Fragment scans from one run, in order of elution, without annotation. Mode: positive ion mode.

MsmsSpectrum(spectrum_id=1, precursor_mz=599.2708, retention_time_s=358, mz_array=np.array([597.359,597.282,596.280,275.178,257.997,243.943,213.163,167.111,133.102,130.082]), intensity_array=np.array([52,84,100,54,51,50,53,49,55,49]))

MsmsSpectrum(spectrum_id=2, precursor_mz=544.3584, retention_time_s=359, mz_array=np.array([440.278,439.277,337.666,287.235,258.104,185.076,184.163,184.117,184.071,104.105]), intensity_array=np.array([9,6,4,4,7,11,4,4,100,15]))

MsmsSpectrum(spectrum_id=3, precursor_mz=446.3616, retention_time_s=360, mz_array=np.array([429.345,428.341,285.238,254.093,237.151,236.146,218.127,211.200,123.121,95.089]), intensity_array=np.array([15,11,9,8,26,100,8,9,8,8]))

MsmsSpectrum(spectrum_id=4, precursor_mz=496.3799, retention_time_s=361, mz_array=np.array([313.276,236.148,184.069,175.086,158.102,157.090,157.063,120.088,104.104,100.115]), intensity_array=np.array([42,100,95,55,44,42,41,41,45,41]))

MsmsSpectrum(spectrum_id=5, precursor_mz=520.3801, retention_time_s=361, mz_array=np.array([503.343,481.236,437.187,416.274,339.948,308.172,236.140,184.071,149.129,135.054]), intensity_array=np.array([18,30,19,18,18,19,34,100,18,21]))

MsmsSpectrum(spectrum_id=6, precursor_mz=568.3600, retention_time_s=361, mz_array=np.array([477.167,359.214,346.211,198.974,186.064,184.072,173.080,143.087,137.055,123.112]), intensity_array=np.array([15,12,10,10,10,100,10,10,10,10]))

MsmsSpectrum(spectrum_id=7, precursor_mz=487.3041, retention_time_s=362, mz_array=np.array([485.746,465.109,421.223,412.257,324.934,301.909,275.105,182.051,126.037,104.109]), intensity_array=np.array([62,81,99,58,61,57,56,100,57,57]))

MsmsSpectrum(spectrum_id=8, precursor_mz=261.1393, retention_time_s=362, mz_array=np.array([236.963,231.062,224.935,174.950,169.992,148.077,145.106,136.928,136.069,104.103]), intensity_array=np.array([76,78,87,87,100,90,91,97,82,90]))

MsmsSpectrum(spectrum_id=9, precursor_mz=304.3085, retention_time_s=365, mz_array=np.array([213.237,212.233,184.069,180.925,112.990,110.971,97.098,97.063,92.058,91.054]), intensity_array=np.array([42,100,70,21,36,22,23,46,46,65]))

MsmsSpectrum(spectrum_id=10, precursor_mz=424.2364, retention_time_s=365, mz_array=np.array([390.257,388.243,295.200,295.141,279.124,251.138,220.938,182.113,123.114,123.075]), intensity_array=np.array([97,89,84,97,92,85,93,85,100,92]))

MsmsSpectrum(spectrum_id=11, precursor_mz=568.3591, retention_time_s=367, mz_array=np.array([551.334,550.321,438.332,409.751,269.042,196.076,184.098,184.070,142.949,104.107]), intensity_array=np.array([23,17,14,14,14,18,17,100,17,23]))

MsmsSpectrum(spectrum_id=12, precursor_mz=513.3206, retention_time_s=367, mz_array=np.array([456.288,423.188,350.215,317.163,266.931,244.216,231.171,226.951,149.095,104.105]), intensity_array=np.array([30,58,36,30,29,29,29,44,32,100]))

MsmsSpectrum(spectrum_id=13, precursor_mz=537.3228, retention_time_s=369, mz_array=np.array([497.352,425.199,405.088,386.284,271.097,269.134,261.146,132.102,131.083,104.107]), intensity_array=np.array([23,22,22,21,20,23,20,46,24,100]))

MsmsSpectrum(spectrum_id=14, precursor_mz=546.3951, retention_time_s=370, mz_array=np.array([544.339,511.314,449.939,361.274,353.650,289.150,283.065,184.072,144.106,124.998]), intensity_array=np.array([21,17,17,23,18,25,19,100,30,19]))

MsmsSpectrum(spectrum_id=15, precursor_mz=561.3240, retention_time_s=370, mz_array=np.array([558.436,526.291,501.276,417.259,314.285,289.155,237.104,132.126,132.103,104.107]), intensity_array=np.array([18,17,20,14,14,23,13,13,28,100]))

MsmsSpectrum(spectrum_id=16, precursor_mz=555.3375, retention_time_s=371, mz_array=np.array([308.164,307.163,290.156,289.153,233.090,184.071,177.029]), intensity_array=np.array([3,12,14,100,26,3,5]))

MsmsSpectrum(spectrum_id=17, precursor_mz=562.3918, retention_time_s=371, mz_array=np.array([436.976,289.147,288.929,257.183,244.061,172.945,132.100,107.081,105.111,104.107]), intensity_array=np.array([30,45,26,26,30,26,62,26,34,100]))

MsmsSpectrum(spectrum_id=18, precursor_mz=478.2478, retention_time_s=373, mz_array=np.array([476.200,458.326,345.208,339.268,335.260,256.914,253.148,187.110,183.024,126.135]), intensity_array=np.array([100,65,99,83,62,64,65,61,64,75]))

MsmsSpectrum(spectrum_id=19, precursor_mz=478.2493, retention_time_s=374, mz_array=np.array([408.157,389.160,367.175,308.294,269.101,225.072,212.051,168.077,136.922,125.027]), intensity_array=np.array([71,74,77,91,70,77,73,71,88,100]))

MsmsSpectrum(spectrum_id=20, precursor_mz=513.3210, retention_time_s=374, mz_array=np.array([504.263,467.291,440.251,401.238,361.250,331.075,236.141,177.117,173.077,104.105]), intensity_array=np.array([66,72,65,64,76,58,66,67,64,100]))

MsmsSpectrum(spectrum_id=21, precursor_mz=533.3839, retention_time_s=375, mz_array=np.array([473.297,398.220,333.118,293.173,291.189,269.209,262.118,261.140,199.149,104.105]), intensity_array=np.array([67,64,67,65,65,100,65,66,66,67]))

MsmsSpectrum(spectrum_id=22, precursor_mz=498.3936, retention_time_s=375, mz_array=np.array([496.332,236.143,231.153,206.112,189.163,189.108,188.106,185.076,184.072,122.059]), intensity_array=np.array([18,22,19,16,21,25,100,28,78,15]))

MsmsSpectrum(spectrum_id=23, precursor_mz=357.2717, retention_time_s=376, mz_array=np.array([355.258,258.116,249.124,237.024,224.938,222.907,191.032,178.891,147.031,123.094]), intensity_array=np.array([56,100,64,67,77,52,94,52,64,60]))

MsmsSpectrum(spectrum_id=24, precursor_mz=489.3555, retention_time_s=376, mz_array=np.array([487.301,470.288,428.130,365.126,355.186,343.215,301.149,289.148,200.105,174.106]), intensity_array=np.array([100,83,67,62,64,62,76,70,67,79]))

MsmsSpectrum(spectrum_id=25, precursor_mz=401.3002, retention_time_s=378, mz_array=np.array([339.160,333.180,316.243,251.167,223.079,177.033,173.091,155.144,126.013,110.977]), intensity_array=np.array([100,89,71,74,62,68,69,62,83,68]))

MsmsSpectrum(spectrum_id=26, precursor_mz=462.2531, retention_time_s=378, mz_array=np.array([460.344,459.342,381.297,365.150,285.014,246.905,236.146,193.081,144.096,107.962]), intensity_array=np.array([37,57,32,39,30,28,100,30,29,52]))

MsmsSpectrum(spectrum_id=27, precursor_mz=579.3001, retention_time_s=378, mz_array=np.array([522.256,521.261,395.274,372.292,361.236,354.266,353.265,316.222,313.230,127.065]), intensity_array=np.array([32,25,28,21,24,24,100,22,26,22]))

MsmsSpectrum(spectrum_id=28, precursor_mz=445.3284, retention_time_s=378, mz_array=np.array([411.106,404.223,387.968,382.149,258.909,208.059,206.092,189.160,189.097,153.017]), intensity_array=np.array([100,83,95,85,83,86,80,80,95,98]))

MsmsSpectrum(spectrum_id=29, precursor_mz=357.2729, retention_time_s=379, mz_array=np.array([347.687,342.352,342.297,288.231,187.121,168.043,166.029,161.099,145.105,109.102]), intensity_array=np.array([91,76,75,68,80,91,78,67,100,67]))

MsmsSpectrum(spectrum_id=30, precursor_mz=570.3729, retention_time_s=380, mz_array=np.array([512.695,481.297,422.200,387.296,311.314,277.093,265.103,198.980,184.070,104.106]), intensity_array=np.array([10,19,10,12,10,11,10,14,100,28]))

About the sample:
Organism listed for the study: Scleractinia
MS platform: maXis
Preparation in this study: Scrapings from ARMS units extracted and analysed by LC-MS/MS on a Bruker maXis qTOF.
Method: maXis qTOF LC-MS
Setting: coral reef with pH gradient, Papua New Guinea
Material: ARMS unit scrapings
Project: Papua New Guinea pH gradient ARMS
Accession: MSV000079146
